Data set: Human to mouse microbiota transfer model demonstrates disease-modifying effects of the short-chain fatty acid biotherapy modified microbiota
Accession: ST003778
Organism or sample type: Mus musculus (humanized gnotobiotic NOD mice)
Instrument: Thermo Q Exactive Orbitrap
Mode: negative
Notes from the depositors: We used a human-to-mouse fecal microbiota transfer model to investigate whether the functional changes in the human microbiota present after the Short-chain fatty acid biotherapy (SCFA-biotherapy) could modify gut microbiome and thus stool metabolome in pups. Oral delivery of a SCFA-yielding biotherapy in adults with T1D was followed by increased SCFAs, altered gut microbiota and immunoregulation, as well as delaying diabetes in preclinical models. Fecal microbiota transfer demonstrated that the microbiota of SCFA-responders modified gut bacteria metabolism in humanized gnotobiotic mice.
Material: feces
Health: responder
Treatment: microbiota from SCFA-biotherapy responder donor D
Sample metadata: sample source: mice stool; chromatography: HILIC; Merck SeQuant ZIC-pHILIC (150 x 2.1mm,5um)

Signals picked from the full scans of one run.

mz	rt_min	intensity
493.3348	3.13	7.8e6
477.3036	3.14	6.2e6
491.3191	3.14	3.8e6
465.3037	3.16	2.6e7
507.3134	3.16	8.9e6
479.3192	3.16	4.8e6
461.2489	3.16	3.6e6
509.3286	3.18	4.1e6
475.2883	3.18	3.3e6
483.3144	3.22	1.7e7
481.2985	3.22	1.6e7
445.3319	3.25	5.5e6
495.3099	3.25	5.2e6
491.2790	3.25	3.3e6
337.3110	3.25	3.2e6
309.2798	3.27	2.1e7
482.3017	3.27	6.8e6
484.3174	3.27	5.5e6
493.2931	3.28	1.4e7
327.2327	3.30	2.4e8
283.2650	3.30	1.1e8
331.2645	3.30	1.1e7
441.3003	3.30	5.4e6
281.1894	3.30	3.6e6
329.2490	3.31	5.7e7
307.2643	3.31	8.7e6
310.2833	3.31	5.6e6
281.2736	3.31	4.5e6
295.2640	3.33	5.0e6
279.1914	3.36	1.0e7
279.2583	3.36	8.5e6
281.2068	3.36	5.6e6
265.1478	3.36	5.4e6
465.2627	3.36	5.3e6
497.2919	3.36	3.9e6
565.2817	3.36	3.3e6
282.2517	3.37	2.4e8
303.2328	3.37	1.1e8
281.2806	3.37	8.5e6
563.5016	3.37	8.4e6
270.2518	3.37	3.4e6
301.2171	3.39	6.7e7
305.2487	3.39	3.6e7
284.2676	3.39	2.4e7
279.2648	3.39	1.8e7
635.5233	3.39	9.7e6
607.4719	3.40	4.0e6
325.2375	3.40	3.6e6
279.2326	3.42	2.5e9
281.2484	3.42	1.1e9
304.2360	3.42	2.8e7
561.4875	3.42	2.2e7
343.2275	3.42	8.7e6
467.2766	3.42	5.8e6
302.2204	3.43	1.5e7
373.2375	3.43	3.6e6
92.0652	3.43	3.2e6
255.2327	3.45	5.1e8
268.2362	3.45	5.9e6
295.2638	3.45	5.8e6
483.2733	3.45	5.7e6
327.2531	3.45	5.2e6
509.2878	3.45	4.4e6
277.2171	3.46	2.8e8
559.4726	3.46	2.0e7
279.2009	3.46	1.9e7
636.5270	3.46	6.4e6
557.4558	3.46	5.0e6
634.5115	3.46	4.1e6
535.4725	3.48	1.2e7
279.2741	3.48	9.1e6
279.2940	3.48	7.5e6
537.4868	3.48	5.5e6
521.4558	3.48	4.6e6
251.2015	3.48	4.1e6
378.1739	3.49	3.7e7
296.2312	3.49	7.3e6
267.2328	3.51	3.1e7
293.2118	3.51	1.9e7
633.5081	3.51	9.0e6
309.2224	3.51	5.5e6
494.2969	3.51	5.2e6
241.2171	3.52	3.5e8
253.2171	3.52	1.1e8
378.1380	3.52	1.6e7
269.2488	3.52	1.5e7
239.2016	3.52	6.7e6
227.2014	3.54	8.1e7
297.2432	3.54	7.8e7
299.2590	3.54	7.6e7
392.1532	3.55	3.7e7
453.2617	3.55	6.3e6
275.2018	3.55	6.0e6
295.2277	3.57	3.1e7
279.2582	3.57	1.0e7
162.0229	3.57	8.9e6
265.2170	3.57	7.6e6
228.2048	3.58	1.3e7
247.1346	3.58	5.7e6
213.1858	3.60	2.0e7
